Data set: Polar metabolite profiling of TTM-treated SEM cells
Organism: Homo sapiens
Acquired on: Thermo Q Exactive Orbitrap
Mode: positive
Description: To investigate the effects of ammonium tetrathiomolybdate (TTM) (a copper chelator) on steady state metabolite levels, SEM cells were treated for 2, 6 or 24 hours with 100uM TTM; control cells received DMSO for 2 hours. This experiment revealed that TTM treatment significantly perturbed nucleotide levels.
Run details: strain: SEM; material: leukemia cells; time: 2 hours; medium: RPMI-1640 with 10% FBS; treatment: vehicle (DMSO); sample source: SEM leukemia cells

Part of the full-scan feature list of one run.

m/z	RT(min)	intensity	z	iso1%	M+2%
382.071	3.48	1.6e6	-	-	-
99.056	3.50	1.3e7	1	5	-
445.979	3.52	1.4e8	1	17	-
448.978	3.52	2.8e6	-	-	-
410.942	3.52	2.3e6	-	-	-
168.066	3.52	2.2e6	-	-	-
228.087	3.52	1.6e6	1	14	-
217.071	3.52	1.1e6	-	-	-
162.077	3.55	2.6e6	-	-	-
171.077	3.57	3.6e7	1	8	1
143.082	3.57	1.6e7	-	-	-
447.974	3.59	1.7e7	-	-	-
121.076	3.59	3.0e6	-	-	-
758.571	3.61	1.1e6	-	-	-
153.066	3.65	2.2e6	-	-	-
213.088	3.71	1.1e6	-	-	-
127.087	3.78	3.9e6	-	-	-
137.071	3.78	3.1e6	-	-	-
139.087	3.78	2.9e6	-	-	-
491.985	3.84	1.1e6	-	-	-
156.066	3.86	4.7e6	1	8	-
137.071	3.86	2.9e6	-	-	-
114.075	3.86	2.6e6	-	-	-
257.077	3.86	1.7e6	-	-	-
335.107	3.86	9.8e5	-	-	-
157.098	3.88	9.6e6	1	7	-
138.055	3.88	3.2e6	1	9	-
174.077	3.96	4.6e6	1	9	-
215.103	4.01	1.1e7	1	11	-
143.087	4.01	1.2e6	-	-	-
139.051	4.03	9.6e5	-	-	-
143.082	4.05	1.9e8	1	0	-
144.085	4.05	1.3e7	1	2	-
125.071	4.05	1.1e7	1	6	-
107.061	4.05	2.2e6	-	-	-
143.076	4.09	1.4e6	-	-	-
287.124	4.13	1.9e6	-	-	-
251.103	4.15	1.8e6	1	11	-
218.139	4.15	1.6e6	1	16	-
173.093	4.21	5.2e6	1	9	-
186.077	4.26	8.9e6	1	9	1
117.085	4.28	3.2e6	1	4	-
129.066	4.30	1.6e7	1	5	-
810.984	4.30	8.4e6	-	-	-
114.067	4.30	2.3e6	1	6	-
122.097	4.30	1.6e6	-	-	-
157.061	4.40	1.1e6	1	7	-
129.105	4.45	3.2e6	-	-	-
201.088	4.51	6.0e7	1	9	-
220.119	4.51	4.8e6	-	-	-
165.066	4.51	3.2e6	1	8	-
269.114	4.51	2.2e6	-	-	-
122.097	4.51	1.5e6	-	-	-
187.108	4.53	1.6e6	1	11	-
144.983	4.53	1.3e6	-	-	-
120.081	4.55	5.0e6	1	9	-
113.071	4.57	4.0e6	-	-	-
176.114	4.63	1.6e7	-	-	-
129.105	4.63	8.1e6	-	-	-
166.087	4.63	8.1e6	1	10	-
175.111	4.65	1.2e6	-	-	-
120.081	4.68	4.8e6	-	-	-
414.007	4.70	1.4e8	1	16	8
811.979	4.70	5.3e6	1	32	-
378.970	4.70	1.9e6	-	-	-
122.097	4.70	1.5e6	-	-	-
413.985	4.74	9.8e5	-	-	-
183.077	4.86	8.1e6	1	9	-
809.981	4.90	2.3e7	-	-	-
144.983	4.90	2.3e6	1	6	48
417.005	4.90	1.8e6	-	-	-
245.114	4.90	1.5e6	-	-	-
227.103	4.93	5.9e6	1	11	-
197.093	4.93	3.0e6	1	10	-
256.093	4.93	2.3e6	1	13	-
258.098	4.93	1.3e6	-	-	-
243.098	4.93	1.2e6	-	-	-
398.979	4.93	1.2e6	1	17	13
353.117	4.93	1.2e6	1	22	21
241.083	4.93	1.0e6	1	13	-
276.145	4.95	1.2e6	1	14	-
184.061	4.95	1.0e6	-	-	-
129.105	4.99	6.5e6	-	-	-
294.155	4.99	2.6e6	1	16	-
274.093	4.99	1.1e6	-	-	-
173.093	5.01	1.5e8	1	8	1
174.090	5.01	1.1e6	-	-	-
275.077	5.01	1.1e6	-	-	-
155.082	5.03	1.1e7	1	8	-
137.071	5.03	3.3e6	-	-	-
214.072	5.03	1.9e6	1	13	-
154.098	5.03	1.0e6	-	-	-
188.092	5.09	1.4e6	-	-	-
129.066	5.11	8.9e6	-	-	-
230.067	5.11	1.2e6	1	14	-
130.050	5.11	1.2e6	-	-	-
112.040	5.13	1.7e6	-	-	-
86.097	5.16	7.5e6	-	-	-
111.056	5.18	1.8e7	1	6	-
134.082	5.18	1.5e6	-	-	-
132.102	5.20	3.1e7	1	7	1
139.120	5.20	2.1e7	-	-	-
104.071	5.20	3.5e6	1	5	-
79.022	5.20	1.2e6	-	-	-
127.087	5.20	1.0e6	-	-	-
215.056	5.22	1.8e6	1	13	-
113.071	5.24	8.8e6	1	6	-
159.077	5.26	3.4e7	1	7	-
141.066	5.26	3.7e6	-	-	-
230.114	5.26	2.0e6	-	-	-
204.124	5.36	1.5e7	1	10	-
171.077	5.36	7.4e6	1	7	-
86.060	5.36	2.9e6	-	-	-
206.103	5.36	2.8e6	-	-	-
225.088	5.36	1.4e6	1	12	-
232.082	5.41	2.2e6	-	-	-
186.077	5.43	8.6e6	1	9	-
814.937	5.43	2.5e6	1	36	-
216.087	5.43	2.0e6	1	11	-
168.066	5.43	1.7e6	1	11	-
250.093	5.43	1.6e6	-	-	-
284.077	5.43	1.4e6	-	-	-
176.092	5.43	1.3e6	-	-	-
239.140	5.47	9.5e5	-	-	-
192.087	5.49	1.6e7	-	-	-
217.119	5.49	1.8e6	1	10	-
106.087	5.49	1.2e6	-	-	-
158.118	5.49	1.2e6	-	-	-
257.114	5.49	1.1e6	-	-	-
450.935	5.51	2.2e6	-	-	-
187.072	5.57	2.1e6	-	-	-
92.111	5.60	4.2e6	-	-	-
418.963	5.60	3.2e6	1	15	-
193.091	5.60	1.4e6	-	-	-
118.087	5.62	9.9e7	1	6	-
176.140	5.62	2.6e6	1	8	-
231.098	5.66	1.1e7	1	11	1
217.083	5.66	2.9e6	1	10	-
102.055	5.72	2.5e7	-	-	-
143.082	5.76	1.3e7	-	-	-
130.160	5.82	1.4e6	-	-	-
299.125	5.83	2.7e6	1	14	-
138.049	5.85	2.1e6	-	-	-
102.055	5.89	5.5e7	-	-	-
133.072	5.89	4.9e6	1	4	-
90.055	5.89	2.0e6	-	-	-
317.135	5.89	1.1e6	1	18	-
156.073	5.97	9.3e6	-	-	-
138.049	5.97	3.2e6	-	-	-
150.059	5.97	2.9e6	-	-	-
548.012	5.97	1.9e6	-	-	-
188.071	5.97	1.9e6	-	-	-
205.098	5.97	1.6e6	-	-	-
275.125	5.99	2.7e6	1	13	-
200.104	5.99	1.0e6	-	-	-
203.103	6.05	7.1e7	1	8	1
138.077	6.05	1.7e6	-	-	-
72.045	6.05	1.5e6	-	-	-
516.040	6.05	1.4e6	-	-	-
102.055	6.07	7.7e7	1	5	-
120.066	6.08	6.3e7	1	5	1
221.114	6.08	2.3e6	-	-	-
84.045	6.08	2.2e6	1	5	-
74.060	6.10	1.1e6	-	-	-
102.055	6.12	8.0e7	1	4	-
119.082	6.18	2.5e6	1	6	-
159.077	6.33	4.1e7	1	7	-
141.066	6.33	3.2e7	1	6	1
123.056	6.33	3.0e6	-	-	-
234.078	6.43	1.1e6	1	13	-
276.109	6.45	1.6e6	1	13	-
205.105	6.56	1.8e6	-	-	-
145.073	6.56	1.0e6	-	-	-
280.139	6.58	1.1e6	1	14	-
226.072	6.60	2.8e6	1	12	-
230.067	6.60	1.8e6	1	9	-
198.077	6.60	1.8e6	1	11	-
286.093	6.60	1.3e6	1	16	-
260.077	6.62	9.8e6	1	12	2
149.072	6.64	2.8e6	-	-	-
154.050	6.66	1.7e7	1	9	-
126.055	6.66	2.1e6	-	-	-
168.030	6.68	3.1e6	1	8	-
185.056	6.68	2.5e6	1	7	-
122.024	6.68	1.3e6	-	-	-
161.093	6.70	1.2e6	-	-	-
102.055	6.72	1.8e7	-	-	-
124.087	6.72	1.3e6	-	-	-
231.109	6.74	3.2e6	1	8	-
183.077	6.74	3.1e6	1	10	-
139.051	6.76	9.6e6	1	6	-
218.114	6.76	9.8e5	-	-	-
191.103	6.78	1.6e6	-	-	-
292.115	6.80	2.4e6	1	10	-
157.061	6.82	1.7e7	1	7	-
140.035	6.82	1.6e6	-	-	-
150.077	6.87	4.9e6	1	6	-
222.098	6.89	1.6e7	1	9	-
118.087	6.89	1.2e7	1	5	-
132.066	6.89	5.4e6	1	6	-
124.101	6.89	3.8e6	-	-	-
139.123	6.89	3.7e6	1	9	-
215.103	6.89	1.8e6	1	9	-
102.128	6.89	1.5e6	-	-	-
77.092	6.89	1.0e6	-	-	-
461.360	6.89	1.0e6	1	29	-
129.066	6.91	4.4e6	-	-	-
246.098	6.97	2.4e6	1	11	-
202.119	6.97	1.7e6	-	-	-
244.080	6.97	1.5e6	1	10	-
278.124	6.97	1.5e6	1	12	-
214.091	6.97	1.3e6	-	-	-
213.088	7.03	8.9e6	-	-	-
117.074	7.03	7.1e6	-	-	-
169.098	7.03	2.0e6	1	8	-
116.071	7.12	1.7e8	1	0	1
122.085	7.12	2.1e7	-	-	-
117.074	7.12	1.0e7	1	2	-
70.065	7.12	4.1e6	1	6	-
288.120	7.18	2.6e6	1	15	7
241.155	7.20	1.1e6	1	15	-
173.056	7.22	1.8e7	1	7	1
186.088	7.26	1.4e6	1	9	-
230.078	7.30	4.8e6	1	10	-
247.093	7.32	8.4e6	1	9	1
158.155	7.32	4.2e6	1	10	-
254.033	7.32	1.3e6	-	-	-
206.103	7.33	1.3e6	-	-	-
174.085	7.37	2.2e6	-	-	-
136.076	7.37	1.8e6	-	-	-
165.055	7.37	1.7e6	1	11	-
192.109	7.39	9.7e6	-	-	-
187.072	7.39	8.5e6	-	-	-
182.082	7.39	6.4e6	1	10	-
290.088	7.39	2.5e6	-	-	-
371.124	7.39	2.2e6	1	12	-
145.100	7.39	2.1e6	-	-	-
337.153	7.39	1.1e6	1	18	-
169.061	7.41	2.0e6	1	8	-
257.078	7.41	1.6e6	-	-	-
189.088	7.49	5.6e7	1	7	1
150.077	7.49	5.1e6	1	6	-
171.077	7.51	9.4e6	1	8	-
153.066	7.51	3.6e6	1	8	-
294.083	7.51	1.7e6	-	-	-
191.103	7.51	1.4e6	-	-	-
233.114	7.55	1.8e6	1	10	-
227.103	7.60	1.3e6	-	-	-
162.113	7.62	2.4e7	1	8	1
274.104	7.62	1.2e7	1	11	-
230.114	7.62	2.1e6	-	-	-
225.088	7.62	1.3e6	-	-	-
255.098	7.62	1.2e6	-	-	-
146.118	7.64	1.4e7	1	7	-
246.109	7.68	2.3e6	1	11	-
201.088	7.70	7.6e6	1	7	-
229.083	7.70	4.3e6	1	10	-
316.104	7.78	3.4e6	1	13	-
249.109	7.80	4.5e6	-	-	-
199.108	7.81	1.8e6	1	11	-
243.098	7.83	1.3e7	1	11	-
261.109	7.83	2.8e6	-	-	-
224.077	7.83	1.5e6	-	-	-
175.108	7.83	1.0e6	-	-	-
166.054	7.91	2.0e7	1	6	-
111.092	7.91	2.8e6	-	-	-
113.108	7.91	2.2e6	-	-	-
149.027	7.91	2.2e6	-	-	-
422.034	7.91	9.6e5	-	-	-
225.049	7.93	5.5e6	1	7	-
154.044	7.93	9.7e5	-	-	-
137.035	7.95	2.4e7	-	-	-
172.068	7.99	1.0e7	-	-	-
88.112	8.01	1.7e6	-	-	-
167.046	8.03	5.4e7	1	8	1
155.046	8.03	1.5e7	1	7	-
184.061	8.03	1.1e7	1	2	83
121.040	8.03	6.1e6	1	7	-
149.035	8.03	2.3e6	-	-	-
123.056	8.03	2.2e6	-	-	-
204.064	8.03	1.9e6	-	-	-
347.090	8.03	1.6e6	-	-	-
306.130	8.03	9.7e5	-	-	-
203.067	8.04	3.2e8	1	8	1
185.056	8.04	1.2e8	1	8	1
137.035	8.04	3.6e7	1	6	1
139.051	8.04	5.4e6	1	7	-
244.082	8.04	2.9e6	-	-	-
286.093	8.04	2.7e6	-	-	-
271.093	8.04	1.3e6	-	-	-
243.048	8.04	1.2e6	-	-	-
162.077	8.06	9.0e6	1	7	-
132.066	8.06	7.0e6	-	-	-
102.055	8.06	6.9e6	-	-	-
204.087	8.06	5.4e6	-	-	-
346.114	8.06	2.4e6	-	-	-
109.040	8.06	2.3e6	-	-	-
199.072	8.06	2.3e6	1	9	-
248.077	8.06	1.9e6	-	-	-
373.125	8.06	1.3e6	-	-	-
303.119	8.06	1.2e6	-	-	-
160.061	8.08	6.8e6	1	8	-
247.058	8.08	6.4e6	1	7	-
142.050	8.08	3.5e6	1	7	-
272.077	8.08	2.5e6	1	14	-
334.114	8.08	1.5e6	-	-	-
84.045	8.08	1.0e6	-	-	-
297.098	8.10	1.2e6	-	-	-
245.077	8.10	9.6e5	-	-	-
166.054	8.12	1.1e7	-	-	-
178.072	8.12	1.0e7	1	6	-
298.095	8.12	4.7e6	1	10	-
171.113	8.12	4.0e6	1	10	-
252.108	8.12	3.9e6	-	-	-
293.099	8.12	3.7e6	1	11	-
292.103	8.12	3.2e6	1	14	13
323.013	8.12	2.6e6	-	-	-
104.071	8.12	2.5e6	-	-	-
314.054	8.12	2.4e6	-	-	-
278.088	8.12	2.1e6	1	15	-
130.050	8.12	2.0e6	-	-	-
144.066	8.12	2.0e6	-	-	-
216.087	8.12	1.9e6	-	-	-
186.040	8.12	1.9e6	-	-	-
202.072	8.12	1.6e6	-	-	-
236.077	8.12	1.5e6	-	-	-
258.098	8.12	1.4e6	-	-	-
235.093	8.12	1.3e6	-	-	-
319.008	8.12	1.1e6	-	-	-
217.083	8.14	1.5e7	1	9	-
392.120	8.14	8.6e6	1	18	4
234.098	8.14	7.3e6	-	-	-
156.030	8.14	6.3e6	1	8	-
214.072	8.14	5.1e6	1	10	-
262.093	8.14	3.4e6	-	-	-
232.082	8.14	3.3e6	-	-	-
273.109	8.14	2.8e6	1	13	-
143.046	8.14	2.5e6	-	-	-
174.077	8.14	2.1e6	-	-	-
172.061	8.14	2.0e6	-	-	-
291.119	8.14	1.5e6	-	-	-
332.065	8.14	1.3e6	-	-	-
302.088	8.14	1.2e6	-	-	-
280.103	8.14	1.2e6	-	-	-
306.119	8.14	1.1e6	-	-	-
315.119	8.14	1.1e6	-	-	-
183.041	8.14	1.0e6	-	-	-
275.088	8.14	9.8e5	-	-	-
208.082	8.16	1.3e7	-	-	-
320.098	8.16	9.8e6	1	13	-
191.067	8.16	3.5e6	-	-	-
190.072	8.20	1.1e7	1	8	3
264.108	8.20	3.1e6	-	-	-
303.050	8.22	1.6e6	1	11	-
257.114	8.26	2.0e6	-	-	-
306.015	8.26	1.6e6	-	-	-
158.093	8.26	1.3e6	-	-	-
276.108	8.27	1.9e6	-	-	-
257.066	8.27	1.3e6	-	-	-
206.103	8.31	1.4e6	-	-	-
212.056	8.33	6.6e6	-	-	-
252.145	8.33	2.9e6	1	26	9
122.097	8.33	2.6e6	-	-	-
713.069	8.33	2.5e6	-	-	-
223.093	8.33	2.3e6	-	-	-
711.072	8.33	2.2e6	-	-	-
715.066	8.33	1.9e6	-	-	-
294.119	8.33	1.8e6	-	-	-
338.051	8.33	1.3e6	-	-	-
717.063	8.33	1.3e6	-	-	-
709.075	8.33	1.2e6	-	-	-
230.067	8.33	1.1e6	-	-	-
340.048	8.33	1.1e6	-	-	-
446.055	8.33	1.1e6	-	-	-
192.087	8.35	2.9e6	1	10	-
183.077	8.35	1.6e6	-	-	-
259.093	8.35	1.3e6	-	-	-
219.098	8.37	7.3e7	1	9	1
238.093	8.37	1.1e7	1	8	2
220.082	8.37	5.4e6	1	9	-
274.093	8.37	2.2e6	1	11	-
304.103	8.37	2.1e6	-	-	-
209.086	8.37	1.0e6	-	-	-
256.082	8.41	3.2e6	1	13	-
266.088	8.50	1.6e6	-	-	-
260.088	8.50	1.1e6	-	-	-
74.060	8.56	9.6e5	-	-	-
125.076	8.60	3.9e6	-	-	-
215.067	8.60	1.6e6	-	-	-
288.108	8.60	1.0e6	-	-	-
441.164	8.62	1.8e7	1	19	3
233.077	8.62	6.4e6	1	7	-
132.066	8.66	9.9e7	1	5	1
258.111	8.66	9.6e7	1	9	1
132.077	8.66	2.2e7	1	5	-
86.060	8.66	4.5e6	-	-	-
390.061	8.68	3.6e6	-	-	-
114.055	8.68	2.6e6	-	-	-
222.098	8.72	1.3e7	-	-	-
200.056	8.72	2.0e6	1	8	-
